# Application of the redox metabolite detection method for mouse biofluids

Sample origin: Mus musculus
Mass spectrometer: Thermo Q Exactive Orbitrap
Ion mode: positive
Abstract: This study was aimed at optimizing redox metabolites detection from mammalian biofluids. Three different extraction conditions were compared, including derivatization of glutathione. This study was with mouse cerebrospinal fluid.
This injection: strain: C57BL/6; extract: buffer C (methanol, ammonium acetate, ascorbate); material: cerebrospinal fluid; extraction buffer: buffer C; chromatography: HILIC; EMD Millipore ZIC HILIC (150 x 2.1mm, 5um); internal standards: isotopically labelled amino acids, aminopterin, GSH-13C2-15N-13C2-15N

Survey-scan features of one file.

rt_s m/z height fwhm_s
1102 195.088 2.1e4 74
1102 131.107 2.0e4 23
1102 217.107 1.8e4 20
1102 153.102 1.7e4 26
1102 297.947 1.5e4 18
1102 117.102 1.4e4 9
1104 215.973 2.8e4 18
1104 334.873 2.7e4 60
1104 112.095 2.2e4 140
1104 444.331 1.8e4 36
1104 453.902 1.3e4 11
1104 291.252 1.1e4 12
1105 230.139 1.7e4 29
1105 126.066 1.6e4 29
1105 188.942 1.5e4 18
1105 172.141 1.3e4 15
1105 116.071 1.3e4 12
1107 138.055 3.0e4 285
1107 126.055 2.9e4 20
1107 166.064 1.7e4 11
1107 165.091 1.7e4 23
1107 187.096 1.6e4 18
1108 174.001 7.4e4 146
1108 438.840 3.1e4 53
1108 360.863 2.1e4 36
1108 760.218 1.6e4 21
1108 195.138 1.5e4 24
1110 390.877 1.8e4 15
1110 227.200 1.8e4 54
1110 277.179 1.7e4 20
1110 293.174 1.5e4 14
1110 336.310 1.4e4 18
1110 284.221 1.2e4 9
1111 120.024 7.3e4 183
1111 182.024 2.5e4 66
1111 335.907 2.5e4 65
1111 195.983 2.3e4 75
1111 203.143 2.2e4 47
1111 168.138 2.1e4 44
1111 413.884 1.7e4 15
1113 98.984 3.1e4 11
1113 285.200 2.2e4 23
1113 353.120 2.0e4 21
1113 371.315 1.7e4 33
1114 759.220 2.6e4 66
1114 400.882 2.4e4 86
1114 193.159 1.3e4 20
1114 180.044 1.1e4 14
1116 180.003 2.5e4 98
1116 260.912 1.9e4 65
1116 235.153 1.6e4 33
1116 154.123 1.5e4 26
1116 200.201 1.3e4 11
1117 211.200 3.5e4 18
1117 457.157 2.9e4 128
1117 180.102 2.3e4 80
1117 338.894 2.0e4 29
1117 298.922 2.0e4 66
1117 417.238 1.9e4 8
1117 88.112 1.8e4 9
1117 124.076 1.5e4 20
1117 164.107 1.5e4 12
1117 288.253 1.3e4 11
1119 140.107 2.4e4 207
1119 154.050 1.6e4 32
1119 108.044 1.6e4 18
1119 332.162 1.3e4 21
1119 152.107 1.3e4 18
1119 422.838 1.1e4 11
1120 219.983 6.7e4 149
1120 129.091 2.2e4 74
1120 151.075 1.7e4 15
1120 91.054 1.5e4 8
1120 400.349 1.3e4 15
1122 182.009 1.9e4 41
1122 266.914 1.8e4 11
1122 214.939 1.8e4 24
1122 239.128 1.7e4 20
1123 139.050 5.6e4 29
1123 422.864 4.1e4 87
1123 159.157 1.4e4 12
1123 136.112 1.4e4 9
1125 350.326 2.1e4 30
1125 117.102 2.0e4 30
1125 220.919 1.9e4 17
1126 98.984 3.0e4 14
1126 340.915 2.3e4 54
1126 188.129 2.2e4 24
1126 125.038 1.5e4 11
1126 156.113 1.4e4 12
1128 378.874 4.2e4 57
1128 126.055 3.0e4 14
1128 125.060 1.9e4 51
1128 116.071 1.8e4 21
1128 136.076 1.7e4 18
1129 196.967 4.5e4 92
1129 164.930 1.5e4 33
1129 99.055 1.5e4 17
1129 116.017 1.4e4 9
1131 119.040 6.1e4 131
1131 279.180 1.6e4 11
1131 278.928 1.5e4 41
1131 375.925 1.5e4 8
1132 166.097 2.3e4 42
1132 218.895 2.1e4 65
1132 164.136 2.1e4 57
1132 84.044 1.9e4 57
1132 126.091 1.9e4 41
1132 166.086 1.6e4 20
1132 113.071 1.4e4 17
1132 558.249 1.2e4 8
1132 146.081 1.2e4 15
1134 400.856 4.0e4 39
1134 140.118 2.6e4 57
1134 664.461 2.3e4 18
1134 142.948 1.9e4 23
1134 117.139 1.9e4 30
1134 247.226 1.9e4 20
1134 332.162 1.9e4 26
1134 288.195 1.8e4 44
1134 75.093 1.7e4 38
1134 262.143 1.6e4 15
1134 114.055 1.4e4 14
1135 74.099 2.9e4 9
1135 89.107 1.9e4 15
1135 440.837 1.9e4 17
1135 126.066 1.7e4 32
1135 184.133 1.7e4 29
1135 131.118 1.6e4 26
1135 185.092 1.6e4 17
1135 158.137 1.5e4 29
1137 139.018 7.1e4 17
1137 102.013 4.0e4 155
1137 124.112 2.9e4 33
1137 200.951 2.1e4 11
1137 116.053 1.3e4 11
1138 215.973 2.0e4 23
1138 91.054 1.6e4 17
1138 191.128 1.6e4 29
1138 416.871 1.4e4 21
1138 150.091 1.4e4 30
1138 136.112 1.3e4 15
1142 242.914 6.2e4 30
1142 74.098 5.2e4 15
1142 201.160 2.2e4 35
1142 202.933 2.1e4 33
1142 280.911 2.0e4 9
1142 137.071 1.4e4 8
1143 362.897 7.7e4 51
1143 202.068 3.8e4 47
1143 240.930 3.6e4 21
1143 388.850 2.5e4 12
1143 145.019 2.2e4 9
1143 366.869 2.0e4 12
1143 127.050 1.7e4 18
1143 203.052 1.6e4 18
1143 256.175 1.4e4 15
1143 182.009 1.3e4 8
1145 284.920 4.1e4 17
1145 322.879 3.6e4 15
1145 290.884 3.4e4 44
1145 250.891 3.3e4 21
1145 238.180 3.1e4 320
1145 306.902 2.7e4 15
1145 137.096 2.2e4 74
1145 212.164 2.1e4 41
1145 187.180 2.1e4 26
1145 472.833 1.9e4 11
1145 384.879 1.8e4 17
1145 200.128 1.7e4 24
1145 112.095 1.6e4 41
1145 187.945 1.6e4 14
1146 292.908 6.9e4 17
1146 139.050 4.5e4 33
1146 586.785 4.4e4 14
1146 398.872 3.6e4 18
1146 396.848 2.2e4 9
1146 262.912 1.7e4 14
1146 494.814 1.6e4 11
1148 414.849 8.2e4 14
1148 652.756 6.1e4 15
1148 557.246 5.8e4 38
1148 206.943 5.6e4 20
1148 454.842 5.2e4 11
1148 358.880 3.9e4 17
1148 478.837 3.4e4 12
1148 346.894 3.2e4 9
1148 692.748 2.8e4 9
1148 332.900 2.8e4 17
1148 412.866 2.7e4 9
1148 356.856 2.6e4 11
1148 112.039 1.9e4 65
1148 101.071 1.8e4 18
1148 127.123 1.4e4 17
1149 546.793 6.9e4 17
1149 464.843 3.9e4 11
1149 312.907 3.7e4 18
1149 570.808 2.7e4 20
1149 239.127 2.3e4 24
1149 121.101 1.5e4 27
1151 250.050 8.3e4 18
1151 214.032 4.8e4 51
1151 98.984 3.9e4 91
1151 480.821 3.3e4 23
1151 160.181 3.0e4 75
1151 143.118 2.5e4 35
1151 294.206 2.0e4 32
1151 189.148 1.9e4 18
1152 637.779 4.0e4 18
1152 185.184 3.5e4 57
1152 690.762 3.4e4 12
1152 146.165 2.8e4 48
1152 676.770 2.3e4 11
1152 120.089 2.0e4 130
1154 584.798 6.2e4 17
1154 590.806 3.5e4 12
1155 626.788 4.6e4 11
1155 774.743 3.0e4 20
1155 163.112 2.1e4 18
1157 128.947 7.7e4 39
1157 498.830 5.2e4 29
1157 785.732 2.6e4 11
1157 332.005 2.2e4 100
1157 139.087 2.0e4 27
1157 549.802 1.9e4 15
1157 234.149 1.8e4 48
1158 827.734 2.3e4 32
1160 943.687 3.4e4 33
1160 317.191 3.4e4 53
1161 866.756 6.7e4 45
1163 604.794 3.3e4 27
1163 118.050 2.5e4 18
1163 679.769 2.2e4 24
1163 615.310 2.2e4 6
1164 623.828 7.8e4 47
1164 256.059 3.1e4 45
1164 750.302 2.5e4 26
1164 216.066 1.7e4 12
1166 932.702 6.4e4 48
1166 727.819 5.5e4 41
1166 647.781 3.1e4 41
1167 236.112 3.0e4 26
1167 252.123 2.4e4 226
1167 593.831 2.2e4 32
1167 123.080 2.1e4 29
1167 142.086 2.0e4 9
1167 112.039 1.9e4 18
1169 716.828 6.8e4 41
1169 822.741 5.4e4 39
1169 601.846 4.1e4 47
1169 846.745 4.0e4 36
1169 800.809 3.4e4 41
1169 234.929 2.6e4 17
1169 887.265 2.1e4 17
1170 791.792 8.2e4 42
1170 875.774 7.0e4 30
1170 128.945 4.1e4 44
1170 753.745 4.0e4 48
1170 128.963 3.4e4 18
1170 519.821 3.3e4 21
1170 868.727 2.7e4 20
1170 857.736 2.4e4 12
1170 845.274 2.2e4 27
1172 824.766 7.4e4 41
1172 128.914 6.8e4 26
1172 886.765 6.5e4 45
1172 612.837 5.9e4 45
1172 215.125 4.2e4 50
1172 139.050 4.0e4 12
1172 817.718 3.3e4 38
1172 659.274 2.5e4 11
1172 635.320 2.4e4 17
1172 128.970 2.4e4 20
1172 168.138 2.1e4 14
1173 550.837 7.3e4 45
1173 910.721 5.7e4 47
1173 866.722 5.6e4 48
1173 488.838 5.4e4 41
1173 477.846 5.3e4 17
1173 912.693 3.7e4 53
1173 806.728 3.7e4 24
1173 901.700 3.3e4 44
1173 553.311 2.9e4 17
1173 175.112 2.1e4 15
1175 711.755 7.9e4 48
1175 128.992 7.6e4 32
1175 815.747 7.1e4 47
1175 835.756 6.1e4 45
1175 261.130 3.3e4 41
1175 413.859 2.8e4 53
1175 127.112 2.2e4 23
1175 128.967 1.9e4 17
1176 276.914 7.6e4 35
1176 466.840 7.3e4 51
1176 954.683 7.1e4 33
1176 837.727 6.7e4 44
1176 795.736 6.6e4 33
1176 897.756 6.5e4 45
1176 435.854 6.4e4 30
1176 773.755 5.4e4 24
1176 731.753 4.6e4 45
1176 890.707 4.3e4 45
1176 464.856 3.3e4 50
1176 173.078 3.3e4 53
1176 393.863 3.3e4 18
1176 509.849 3.0e4 11
1176 142.086 2.9e4 17
1176 921.710 2.8e4 29
1176 879.718 2.7e4 15
1176 542.321 2.7e4 21
1176 803.284 2.5e4 11
1176 674.836 2.5e4 18
1176 120.972 2.4e4 36
1176 759.220 2.3e4 26
1176 441.297 2.2e4 26
1178 740.784 6.8e4 48
1178 848.719 6.4e4 42
1178 888.738 6.3e4 17
1178 213.146 6.3e4 41
1178 696.819 6.3e4 45
1178 877.746 5.3e4 36
1178 643.837 4.6e4 45
1178 950.736 3.7e4 41
1178 884.791 3.4e4 41
1178 197.153 3.4e4 39
1178 923.683 3.3e4 29
1178 610.864 2.9e4 15
1178 296.051 2.9e4 36
1178 445.119 2.6e4 100
1178 721.776 2.5e4 21
1178 136.076 2.1e4 38
1178 772.283 2.0e4 11
1179 128.993 7.4e4 17
1179 870.701 7.3e4 45
1179 128.915 7.1e4 26
1179 217.104 6.8e4 36
1179 166.975 5.8e4 45
1179 273.167 5.3e4 50
1179 274.935 5.1e4 32
1179 128.943 4.5e4 24
1179 261.120 4.2e4 56
1179 139.050 4.1e4 27
1179 274.894 4.1e4 33
1179 252.025 3.6e4 30
1179 526.831 3.2e4 33
1179 859.709 2.9e4 39
1179 118.068 2.1e4 39
1179 170.092 1.9e4 62
1179 83.060 1.9e4 15
1179 372.065 1.8e4 15
1179 214.180 1.8e4 17
1179 550.817 1.6e4 11
1181 917.765 6.7e4 41
1181 342.886 6.4e4 27
1181 128.961 5.8e4 24
1181 358.918 3.8e4 30
1181 170.950 3.3e4 38
1181 930.727 3.0e4 30
1181 615.310 2.9e4 8
1181 677.311 2.5e4 15
1181 836.256 2.4e4 11
1181 350.986 2.3e4 12
1181 142.966 1.9e4 17
1182 548.865 8.1e4 38
1182 762.765 7.1e4 36
1182 780.801 6.5e4 45
1182 908.746 5.5e4 18
1182 539.846 5.2e4 41
1182 572.805 3.7e4 44
1182 497.855 3.6e4 33
1182 203.143 2.3e4 33
1182 941.718 2.1e4 14
1182 112.076 1.9e4 14
1184 769.809 4.7e4 35
1184 685.827 4.6e4 47
1184 466.856 3.5e4 39
1184 528.855 3.0e4 18
1184 606.293 2.7e4 21
1184 98.096 2.3e4 18
1185 793.765 7.6e4 33
1185 784.743 3.5e4 51
1185 122.006 2.5e4 12
1185 719.302 2.4e4 36
1185 332.999 2.4e4 33
1185 136.112 2.3e4 14
1187 169.949 4.4e4 33
1187 251.070 2.4e4 41
1188 700.765 5.4e4 14
1188 689.773 5.3e4 38
1188 252.159 2.7e4 9
1188 191.128 1.6e4 8
1188 106.086 1.6e4 9
1190 919.736 4.1e4 42
1190 519.822 3.8e4 12
1190 252.123 2.3e4 12
1190 213.185 1.9e4 15
1191 811.801 5.2e4 24
1191 939.746 4.3e4 38
1191 895.782 2.4e4 12
1191 112.095 1.9e4 23
